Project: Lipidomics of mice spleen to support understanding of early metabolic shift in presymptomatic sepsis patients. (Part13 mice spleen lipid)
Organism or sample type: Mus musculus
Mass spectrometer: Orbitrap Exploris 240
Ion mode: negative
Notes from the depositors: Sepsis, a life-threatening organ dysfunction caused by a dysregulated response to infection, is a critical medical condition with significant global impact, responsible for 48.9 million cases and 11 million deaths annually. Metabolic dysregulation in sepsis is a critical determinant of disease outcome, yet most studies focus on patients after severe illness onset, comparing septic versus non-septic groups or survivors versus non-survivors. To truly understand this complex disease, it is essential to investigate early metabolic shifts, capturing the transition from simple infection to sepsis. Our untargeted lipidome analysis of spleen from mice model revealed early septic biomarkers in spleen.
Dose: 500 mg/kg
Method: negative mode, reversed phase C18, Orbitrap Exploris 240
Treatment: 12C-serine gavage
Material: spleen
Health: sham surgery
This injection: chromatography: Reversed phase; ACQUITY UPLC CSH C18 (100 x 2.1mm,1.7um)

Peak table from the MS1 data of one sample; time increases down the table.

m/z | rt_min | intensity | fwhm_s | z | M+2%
343.995 | 1.43 | 1.2e5 | 7 | - | -
1439.270 | 1.43 | 1.2e5 | 3 | - | -
621.957 | 1.44 | 5.8e5 | 6 | 1 | -
645.073 | 1.44 | 4.2e5 | 6 | 1 | -
549.091 | 1.44 | 3.0e5 | 5 | 1 | -
545.039 | 1.44 | 1.4e5 | 3 | - | -
650.045 | 1.44 | 1.2e5 | 5 | - | -
623.954 | 1.45 | 7.2e5 | 5 | - | -
608.988 | 1.45 | 5.4e5 | 6 | 1 | 70
556.304 | 1.45 | 4.5e5 | 4 | - | -
583.985 | 1.45 | 4.1e5 | 6 | 1 | -
551.087 | 1.45 | 3.6e5 | 5 | 1 | -
625.953 | 1.45 | 3.4e5 | 6 | 1 | 23
629.988 | 1.45 | 1.5e5 | 6 | - | -
623.028 | 1.45 | 1.5e5 | 5 | 1 | -
630.989 | 1.45 | 1.4e5 | 5 | - | -
613.000 | 1.45 | 1.2e5 | 5 | - | -
485.338 | 1.48 | 6.3e5 | 4 | 1 | -
478.294 | 1.49 | 5.5e5 | 5 | 1 | -
677.981 | 1.49 | 2.4e5 | 3 | - | -
462.080 | 1.51 | 8.9e5 | 3 | 1 | 96
563.033 | 1.51 | 7.4e5 | 4 | 1 | 29
581.958 | 1.51 | 6.3e5 | 4 | 1 | 56
591.987 | 1.51 | 4.5e5 | 3 | 1 | 27
221.025 | 1.51 | 3.6e5 | 32 | - | -
417.207 | 1.51 | 2.7e5 | 3 | 1 | -
225.008 | 1.51 | 2.6e5 | 3 | - | -
466.074 | 1.51 | 2.4e5 | 3 | 1 | 15
447.064 | 1.51 | 2.4e5 | 4 | - | -
436.132 | 1.51 | 1.7e5 | 3 | - | -
430.096 | 1.51 | 1.5e5 | 3 | - | -
448.064 | 1.51 | 1.2e5 | 3 | - | -
571.929 | 1.53 | 1.5e5 | 6 | 1 | 95
592.362 | 1.53 | 1.4e5 | 5 | 1 | -
637.053 | 1.53 | 1.2e5 | 4 | 1 | 26
627.981 | 1.55 | 1.4e5 | 3 | 1 | -
609.059 | 1.55 | 1.2e5 | 3 | - | -
663.958 | 1.57 | 1.3e5 | 5 | 1 | 93
655.061 | 1.58 | 3.1e5 | 4 | 1 | 37
673.987 | 1.58 | 1.7e5 | 4 | 1 | 65
436.283 | 1.63 | 6.8e5 | 4 | 1 | 4
219.175 | 1.66 | 3.2e5 | 5 | 1 | -
478.134 | 1.67 | 4.8e5 | 3 | 1 | 59
514.111 | 1.67 | 1.6e5 | 3 | 1 | 102
488.163 | 1.67 | 1.5e5 | 3 | 1 | 33
683.057 | 1.68 | 4.0e5 | 3 | 1 | 33
567.088 | 1.68 | 2.4e5 | 3 | 1 | 29
691.953 | 1.68 | 2.0e5 | 4 | 1 | 96
701.982 | 1.68 | 1.4e5 | 3 | 1 | 67
462.299 | 1.70 | 3.2e5 | 4 | 1 | -
637.053 | 1.72 | 1.1e5 | 6 | - | -
533.041 | 1.73 | 1.1e5 | 4 | 1 | -
229.920 | 1.76 | 1.5e5 | 31 | - | -
636.031 | 1.76 | 1.4e5 | 9 | - | -
221.842 | 1.77 | 4.7e5 | 31 | - | -
568.362 | 1.77 | 1.7e5 | 5 | - | -
215.868 | 1.78 | 3.1e5 | 31 | - | -
207.837 | 1.79 | 4.4e5 | 31 | - | -
598.007 | 1.79 | 2.4e5 | 9 | 1 | 23
445.079 | 1.81 | 5.3e5 | 3 | 1 | 14
541.980 | 1.81 | 2.8e5 | 4 | 1 | 51
440.027 | 1.81 | 2.5e5 | 3 | 1 | 19
485.963 | 1.81 | 2.1e5 | 5 | 1 | -
516.079 | 1.81 | 1.9e5 | 3 | - | -
506.050 | 1.81 | 1.8e5 | 3 | 1 | 44
552.009 | 1.81 | 1.7e5 | 3 | 1 | 24
255.822 | 1.81 | 1.7e5 | 31 | - | -
440.119 | 1.81 | 1.7e5 | 3 | 1 | 55
523.056 | 1.81 | 1.6e5 | 3 | 1 | -
471.941 | 1.81 | 1.3e5 | 5 | 1 | 107
489.086 | 1.81 | 1.1e5 | 3 | 1 | -
517.080 | 1.81 | 1.1e5 | 4 | 1 | -
490.002 | 1.81 | 1.1e5 | 3 | - | -
219.845 | 1.82 | 7.2e5 | 31 | - | -
205.840 | 1.82 | 4.1e5 | 31 | - | -
606.038 | 1.82 | 1.9e5 | 10 | - | -
367.185 | 1.82 | 1.5e5 | 4 | 1 | -
531.951 | 1.82 | 1.5e5 | 4 | 1 | 66
261.892 | 1.82 | 1.4e5 | 31 | - | -
239.949 | 1.82 | 1.3e5 | 33 | - | -
571.965 | 1.82 | 1.2e5 | 4 | 1 | 84
563.069 | 1.83 | 3.4e5 | 5 | 1 | 26
607.077 | 1.83 | 3.3e5 | 5 | 1 | 35
626.002 | 1.83 | 3.0e5 | 5 | 1 | 61
581.994 | 1.83 | 2.7e5 | 4 | 1 | 62
225.897 | 1.83 | 1.5e5 | 32 | - | -
209.834 | 1.83 | 1.4e5 | 31 | - | -
303.939 | 1.83 | 1.2e5 | 31 | - | -
257.819 | 1.86 | 1.7e5 | 30 | - | -
440.056 | 1.87 | 1.1e5 | 3 | 1 | 31
438.059 | 1.87 | 1.1e5 | 3 | - | -
217.866 | 1.88 | 2.3e5 | 31 | - | -
637.088 | 1.90 | 1.1e5 | 4 | 1 | 30
204.974 | 1.91 | 1.8e5 | 31 | - | -
229.874 | 1.91 | 1.7e5 | 32 | - | -
502.137 | 1.91 | 1.4e5 | 31 | - | -
636.349 | 1.92 | 2.0e5 | 5 | 1 | -
207.976 | 1.92 | 1.4e5 | 32 | - | -
346.018 | 1.92 | 1.2e5 | 32 | 1 | -
698.319 | 1.93 | 1.5e5 | 5 | 1 | -
341.049 | 1.94 | 3.1e5 | 33 | - | -
228.960 | 1.95 | 1.2e5 | 61 | - | -
577.084 | 1.97 | 5.8e5 | 7 | 1 | 35
596.009 | 1.97 | 4.8e5 | 6 | 1 | 59
585.981 | 1.97 | 2.6e5 | 5 | 1 | 85
655.976 | 1.97 | 2.5e5 | 3 | 1 | 52
637.053 | 1.97 | 2.4e5 | 7 | 1 | -
606.039 | 1.97 | 2.1e5 | 5 | 1 | 35
647.946 | 1.97 | 1.1e5 | 3 | - | -
367.184 | 1.98 | 1.8e5 | 3 | - | -
714.034 | 1.98 | 1.5e5 | 7 | - | -
441.301 | 1.98 | 1.5e5 | 5 | - | -
695.976 | 1.99 | 8.2e5 | 5 | 1 | -
683.005 | 1.99 | 6.7e5 | 5 | 1 | 67
203.087 | 1.99 | 6.2e5 | 5 | - | -
371.066 | 1.99 | 2.8e5 | 5 | - | -
695.032 | 1.99 | 1.7e5 | 6 | - | -
255.770 | 1.99 | 1.5e5 | 6 | - | -
750.044 | 1.99 | 1.4e5 | 6 | - | -
716.032 | 1.99 | 1.3e5 | 5 | - | -
378.918 | 1.99 | 1.2e5 | 23 | - | -
718.982 | 1.99 | 1.1e5 | 3 | - | -
658.004 | 2.00 | 4.8e5 | 7 | 1 | -
695.109 | 2.00 | 4.4e5 | 5 | 1 | 45
667.116 | 2.00 | 3.6e5 | 6 | 1 | 46
623.109 | 2.00 | 3.4e5 | 6 | 1 | -
203.074 | 2.00 | 2.4e5 | 6 | - | -
434.872 | 2.00 | 2.3e5 | 33 | - | -
1122.192 | 2.00 | 2.1e5 | 5 | - | -
1159.169 | 2.00 | 2.1e5 | 5 | - | -
694.110 | 2.00 | 2.0e5 | 5 | - | -
299.026 | 2.00 | 1.9e5 | 5 | - | -
704.006 | 2.00 | 1.8e5 | 5 | 1 | 69
594.377 | 2.00 | 1.7e5 | 5 | - | -
606.140 | 2.00 | 1.4e5 | 4 | - | -
958.295 | 2.00 | 1.3e5 | 6 | - | -
627.029 | 2.00 | 1.3e5 | 4 | - | -
297.047 | 2.02 | 8.8e5 | 3 | 1 | -
225.025 | 2.02 | 7.4e5 | 5 | - | -
701.085 | 2.02 | 6.8e5 | 5 | 1 | 44
668.032 | 2.02 | 6.8e5 | 7 | 1 | -
561.132 | 2.02 | 4.9e5 | 4 | 1 | 49
730.039 | 2.02 | 4.8e5 | 7 | 1 | 47
607.137 | 2.02 | 4.7e5 | 4 | 1 | 40
719.091 | 2.02 | 4.0e5 | 5 | 1 | 54
625.105 | 2.02 | 3.9e5 | 6 | 1 | 36
664.060 | 2.02 | 3.8e5 | 3 | - | -
1184.170 | 2.02 | 2.9e5 | 3 | - | -
724.007 | 2.02 | 2.5e5 | 5 | - | -
740.013 | 2.02 | 2.5e5 | 5 | - | -
625.031 | 2.02 | 2.1e5 | 5 | - | -
679.063 | 2.02 | 2.1e5 | 5 | - | -
548.297 | 2.02 | 1.8e5 | 3 | - | -
610.267 | 2.02 | 1.6e5 | 5 | - | -
201.071 | 2.02 | 1.5e5 | 5 | - | -
1158.168 | 2.02 | 1.4e5 | 5 | - | -
681.024 | 2.02 | 1.4e5 | 3 | - | -
764.055 | 2.02 | 1.3e5 | 7 | - | -
560.134 | 2.02 | 1.2e5 | 3 | - | -
697.047 | 2.02 | 1.2e5 | 7 | - | -
618.057 | 2.02 | 1.1e5 | 4 | - | -
693.035 | 2.03 | 3.3e5 | 7 | - | -
575.107 | 2.03 | 3.1e5 | 5 | - | -
694.036 | 2.03 | 2.6e5 | 7 | - | -
748.044 | 2.03 | 2.3e5 | 7 | 1 | -
738.016 | 2.03 | 1.8e5 | 8 | 1 | -
321.904 | 2.03 | 1.6e5 | 64 | - | -
635.059 | 2.03 | 1.5e5 | 6 | - | -
615.118 | 2.03 | 1.2e5 | 4 | - | -
687.017 | 2.03 | 1.2e5 | 5 | - | -
693.135 | 2.04 | 2.1e5 | 5 | - | -
889.370 | 2.05 | 5.2e5 | 3 | 1 | 56
327.233 | 2.05 | 3.9e5 | 4 | - | -
678.061 | 2.05 | 3.1e5 | 6 | - | -
762.058 | 2.05 | 1.6e5 | 7 | 1 | -
952.263 | 2.05 | 1.4e5 | 3 | - | -
523.062 | 2.06 | 3.8e5 | 3 | 1 | 21
474.192 | 2.06 | 3.7e5 | 5 | 1 | -
417.244 | 2.06 | 1.8e5 | 3 | - | -
743.134 | 2.06 | 1.3e5 | 7 | - | -
542.179 | 2.06 | 1.1e5 | 3 | - | -
464.163 | 2.07 | 7.5e5 | 4 | 1 | 38
445.239 | 2.07 | 4.0e5 | 4 | - | -
727.104 | 2.07 | 1.4e5 | 2 | - | -
452.139 | 2.07 | 1.3e5 | 3 | - | -
712.028 | 2.07 | 1.1e5 | 4 | - | -
255.822 | 2.10 | 1.3e5 | 5 | - | -
210.950 | 2.11 | 6.6e5 | 7 | - | -
219.845 | 2.11 | 6.4e5 | 6 | - | -
221.842 | 2.11 | 4.2e5 | 6 | - | -
207.837 | 2.11 | 3.2e5 | 5 | - | -
205.840 | 2.11 | 3.0e5 | 5 | - | -
341.049 | 2.11 | 2.4e5 | 5 | - | -
596.009 | 2.11 | 2.1e5 | 3 | 1 | 65
257.819 | 2.11 | 1.5e5 | 6 | - | -
261.892 | 2.11 | 1.4e5 | 5 | - | -
209.834 | 2.11 | 1.3e5 | 5 | - | -
578.085 | 2.11 | 1.2e5 | 3 | - | -
204.974 | 2.11 | 1.1e5 | 5 | - | -
585.981 | 2.11 | 1.1e5 | 4 | - | -
215.868 | 2.13 | 2.9e5 | 6 | - | -
299.002 | 2.13 | 2.1e5 | 6 | - | -
217.866 | 2.13 | 1.9e5 | 6 | - | -
229.874 | 2.13 | 1.4e5 | 6 | - | -
229.921 | 2.13 | 1.2e5 | 6 | - | -
502.137 | 2.13 | 1.1e5 | 7 | 1 | 73
494.105 | 2.14 | 7.7e5 | 3 | 1 | 12
493.242 | 2.14 | 3.6e5 | 7 | - | -
477.141 | 2.14 | 2.2e5 | 3 | - | -
513.117 | 2.14 | 2.0e5 | 3 | - | -
517.240 | 2.14 | 1.9e5 | 2 | - | -
225.897 | 2.14 | 1.7e5 | 7 | - | -
207.976 | 2.14 | 1.6e5 | 19 | - | -
239.949 | 2.14 | 1.5e5 | 7 | - | -
458.128 | 2.15 | 5.1e5 | 3 | 1 | -
671.099 | 2.15 | 3.0e5 | 3 | 1 | 51
452.139 | 2.15 | 2.6e5 | 3 | - | -
523.061 | 2.15 | 2.2e5 | 4 | 1 | 30
371.066 | 2.16 | 5.9e5 | 7 | 1 | 20
595.101 | 2.16 | 4.3e5 | 4 | 1 | 37
495.221 | 2.16 | 2.9e5 | 8 | - | -
373.045 | 2.16 | 1.2e5 | 7 | - | -
731.508 | 2.16 | 1.1e5 | 6 | - | -
417.244 | 2.17 | 6.1e5 | 6 | - | -
429.195 | 2.17 | 3.5e5 | 5 | 1 | -
734.106 | 2.17 | 2.0e5 | 7 | 1 | -
305.215 | 2.17 | 2.0e5 | 5 | - | -
575.196 | 2.17 | 1.6e5 | 5 | 1 | -
353.200 | 2.17 | 1.3e5 | 6 | - | -
421.226 | 2.18 | 9.0e5 | 5 | 1 | -
339.200 | 2.18 | 7.7e5 | 5 | 1 | -
297.153 | 2.18 | 6.8e5 | 5 | 1 | -
752.510 | 2.18 | 6.7e5 | 4 | 1 | 11
474.192 | 2.18 | 6.6e5 | 6 | 1 | -
604.150 | 2.18 | 5.2e5 | 6 | 1 | -
735.520 | 2.18 | 4.8e5 | 3 | 1 | 12
277.184 | 2.18 | 4.4e5 | 5 | 1 | -
265.148 | 2.18 | 4.1e5 | 5 | 1 | -
672.137 | 2.18 | 3.8e5 | 6 | 1 | -
288.936 | 2.18 | 3.6e5 | 18 | 1 | -
683.505 | 2.18 | 3.4e5 | 5 | 1 | -
291.200 | 2.18 | 3.0e5 | 5 | 1 | -
365.246 | 2.18 | 2.7e5 | 4 | 1 | 33
502.859 | 2.18 | 2.4e5 | 20 | - | -
293.179 | 2.18 | 2.4e5 | 5 | 1 | -
248.900 | 2.18 | 2.2e5 | 7 | - | -
309.174 | 2.18 | 2.1e5 | 5 | - | -
740.124 | 2.18 | 1.9e5 | 6 | 1 | -
1358.055 | 2.18 | 1.8e5 | 3 | 1 | -
310.931 | 2.18 | 1.7e5 | 58 | - | -
802.095 | 2.18 | 1.6e5 | 5 | 1 | -
725.493 | 2.18 | 1.5e5 | 3 | 1 | -
734.522 | 2.18 | 1.4e5 | 3 | - | -
997.809 | 2.18 | 1.4e5 | 3 | 1 | -
310.870 | 2.18 | 1.3e5 | 8 | - | -
375.275 | 2.18 | 1.3e5 | 3 | - | -
643.184 | 2.18 | 1.2e5 | 5 | - | -
427.287 | 2.18 | 1.2e5 | 6 | - | -
787.427 | 2.18 | 1.2e5 | 3 | - | -
1011.407 | 2.18 | 1.1e5 | 4 | - | -
803.507 | 2.18 | 1.1e5 | 3 | - | -
949.437 | 2.18 | 1.1e5 | 4 | 1 | -
337.205 | 2.18 | 1.1e5 | 4 | - | -
570.846 | 2.19 | 2.0e5 | 19 | - | -
509.119 | 2.19 | 1.5e5 | 8 | - | -
751.515 | 2.19 | 1.5e5 | 3 | - | -
377.273 | 2.19 | 1.1e5 | 7 | - | -
429.266 | 2.20 | 2.8e5 | 8 | 1 | -
805.395 | 2.20 | 2.1e5 | 5 | 1 | -
418.247 | 2.20 | 1.2e5 | 7 | - | -
803.396 | 2.21 | 3.4e5 | 6 | - | -
801.399 | 2.21 | 2.7e5 | 5 | 1 | -
542.179 | 2.21 | 2.6e5 | 7 | - | -
513.226 | 2.21 | 1.9e5 | 7 | - | -
466.160 | 2.22 | 3.3e5 | 8 | 1 | -
477.141 | 2.22 | 2.5e5 | 5 | 1 | 41
303.233 | 2.23 | 8.2e5 | 3 | 1 | -
507.121 | 2.23 | 5.5e5 | 8 | 1 | -
458.128 | 2.23 | 5.2e5 | 4 | 1 | -
452.139 | 2.23 | 2.8e5 | 5 | 1 | -
513.117 | 2.23 | 2.4e5 | 5 | 1 | 52
300.026 | 2.23 | 2.0e5 | 3 | - | -
465.207 | 2.23 | 1.8e5 | 4 | - | -
432.160 | 2.23 | 1.4e5 | 4 | 1 | -
859.346 | 2.23 | 1.3e5 | 3 | 1 | 40
301.023 | 2.23 | 1.3e5 | 3 | - | -
557.059 | 2.25 | 9.0e5 | 3 | 1 | 59
635.075 | 2.25 | 8.7e5 | 3 | 1 | 24
584.079 | 2.25 | 3.0e5 | 3 | 1 | -
666.005 | 2.25 | 2.8e5 | 3 | 1 | 39
464.074 | 2.25 | 2.5e5 | 3 | - | -
466.071 | 2.25 | 2.0e5 | 4 | - | -
474.103 | 2.25 | 1.9e5 | 4 | - | -
225.897 | 2.25 | 1.5e5 | 8 | - | -
488.116 | 2.25 | 1.3e5 | 5 | 1 | -
561.054 | 2.25 | 1.3e5 | 3 | - | -
717.104 | 2.25 | 1.2e5 | 4 | 1 | 54
489.246 | 2.25 | 1.1e5 | 6 | - | -
655.976 | 2.26 | 4.0e5 | 3 | 1 | 71
517.240 | 2.26 | 1.7e5 | 5 | 1 | -
637.049 | 2.27 | 3.7e5 | 4 | 1 | 39
299.002 | 2.27 | 2.6e5 | 40 | - | -
734.095 | 2.27 | 1.9e5 | 3 | 1 | 48
707.076 | 2.27 | 1.9e5 | 4 | 1 | 89
502.137 | 2.27 | 1.8e5 | 7 | 1 | 51
647.945 | 2.27 | 1.6e5 | 3 | 1 | 30
645.948 | 2.27 | 1.2e5 | 4 | 1 | -
591.119 | 2.27 | 1.2e5 | 3 | 1 | -
680.058 | 2.27 | 1.2e5 | 6 | 1 | -
346.018 | 2.27 | 1.2e5 | 7 | - | -
447.064 | 2.28 | 5.2e5 | 5 | 1 | 24
651.105 | 2.28 | 5.1e5 | 6 | 1 | -
785.092 | 2.28 | 3.7e5 | 4 | 1 | -
816.021 | 2.28 | 1.5e5 | 4 | 1 | 68
805.993 | 2.29 | 3.0e5 | 4 | 1 | 79
787.064 | 2.29 | 2.8e5 | 4 | 1 | 55
682.034 | 2.29 | 2.5e5 | 4 | 1 | 31
257.819 | 2.29 | 1.5e5 | 6 | - | -
261.892 | 2.29 | 1.4e5 | 5 | - | -
219.845 | 2.30 | 6.2e5 | 6 | - | -
672.005 | 2.30 | 4.6e5 | 3 | 1 | 66
653.079 | 2.30 | 4.2e5 | 4 | 1 | 39
221.842 | 2.30 | 4.2e5 | 6 | - | -
480.150 | 2.30 | 2.1e5 | 3 | 1 | 61
516.128 | 2.30 | 1.6e5 | 3 | - | -
663.973 | 2.30 | 1.4e5 | 3 | 1 | -
518.125 | 2.30 | 1.4e5 | 3 | - | -
229.921 | 2.30 | 1.4e5 | 7 | - | -
255.822 | 2.30 | 1.4e5 | 7 | - | -
661.979 | 2.30 | 1.1e5 | 3 | - | -
210.950 | 2.31 | 6.9e5 | 9 | - | -
256.955 | 2.31 | 5.7e5 | 9 | - | -
608.987 | 2.34 | 7.4e5 | 3 | 1 | 63
645.072 | 2.34 | 3.8e5 | 3 | - | -
663.997 | 2.34 | 3.1e5 | 3 | - | -
552.014 | 2.34 | 2.2e5 | 5 | - | -
665.996 | 2.34 | 1.6e5 | 2 | - | -
294.885 | 2.34 | 1.4e5 | 9 | - | -
549.090 | 2.36 | 8.7e5 | 4 | 1 | 73
583.985 | 2.36 | 6.9e5 | 4 | 1 | -
619.016 | 2.36 | 4.7e5 | 4 | 1 | -
1014.126 | 2.36 | 4.6e5 | 3 | - | -
627.067 | 2.36 | 4.2e5 | 5 | 1 | -
464.314 | 2.36 | 3.9e5 | 5 | - | -
623.954 | 2.36 | 3.7e5 | 3 | - | -
1012.126 | 2.36 | 3.5e5 | 3 | 1 | -
551.011 | 2.36 | 3.4e5 | 5 | - | -
591.137 | 2.36 | 3.0e5 | 5 | 1 | -
544.039 | 2.36 | 2.3e5 | 5 | - | -
621.092 | 2.36 | 2.3e5 | 5 | - | -
253.772 | 2.36 | 2.1e5 | 6 | - | -
594.014 | 2.37 | 6.0e5 | 5 | 1 | -
645.991 | 2.37 | 5.6e5 | 5 | 1 | 76
201.071 | 2.37 | 4.0e5 | 4 | - | -
610.062 | 2.37 | 2.6e5 | 5 | - | -
657.022 | 2.37 | 2.6e5 | 3 | - | -
611.063 | 2.37 | 2.0e5 | 3 | - | -
690.037 | 2.37 | 1.9e5 | 3 | - | -
371.065 | 2.37 | 1.6e5 | 6 | - | -
378.857 | 2.37 | 1.5e5 | 7 | - | -
321.904 | 2.37 | 1.4e5 | 42 | - | -
882.276 | 2.37 | 1.4e5 | 3 | - | -
533.117 | 2.38 | 5.6e5 | 5 | 1 | 28
417.071 | 2.38 | 4.9e5 | 4 | 1 | -
203.074 | 2.38 | 4.5e5 | 5 | - | -
656.020 | 2.38 | 3.0e5 | 5 | - | -
227.495 | 2.38 | 1.9e5 | 5 | - | -
546.132 | 2.38 | 1.4e5 | 7 | - | -
312.172 | 2.38 | 1.4e5 | 6 | - | -
604.043 | 2.39 | 1.7e5 | 6 | - | -
638.833 | 2.39 | 1.4e5 | 9 | - | -
221.889 | 2.39 | 1.4e5 | 32 | - | -
450.104 | 2.40 | 3.2e5 | 3 | - | -
444.068 | 2.40 | 3.1e5 | 4 | - | -
408.161 | 2.40 | 2.4e5 | 5 | - | -
398.132 | 2.40 | 1.7e5 | 3 | - | -
521.082 | 2.40 | 1.5e5 | 3 | - | -
567.088 | 2.41 | 4.8e5 | 4 | 1 | -
491.189 | 2.41 | 2.3e5 | 3 | - | -
452.100 | 2.41 | 2.2e5 | 3 | - | -
219.892 | 2.41 | 1.7e5 | 27 | - | -
445.085 | 2.41 | 1.6e5 | 4 | - | -
365.884 | 2.41 | 1.3e5 | 85 | - | -
373.045 | 2.41 | 1.3e5 | 3 | - | -
480.150 | 2.41 | 1.2e5 | 5 | - | -
737.093 | 2.41 | 1.2e5 | 4 | - | -
785.092 | 2.42 | 5.3e5 | 3 | 1 | -
652.044 | 2.42 | 3.5e5 | 4 | 1 | 36
707.075 | 2.42 | 3.4e5 | 3 | 1 | 58
734.095 | 2.42 | 1.5e5 | 3 | - | -
666.095 | 2.42 | 1.1e5 | 2 | - | -
595.095 | 2.43 | 3.7e5 | 4 | - | -
805.992 | 2.43 | 3.1e5 | 4 | 1 | 89
680.057 | 2.43 | 3.0e5 | 4 | 1 | -
454.134 | 2.43 | 1.9e5 | 7 | - | -
857.324 | 2.43 | 1.6e5 | 3 | 1 | -
816.021 | 2.43 | 1.5e5 | 3 | 1 | -
866.220 | 2.43 | 1.5e5 | 4 | 1 | 85
656.067 | 2.43 | 1.3e5 | 3 | - | -
597.093 | 2.43 | 1.2e5 | 4 | - | -
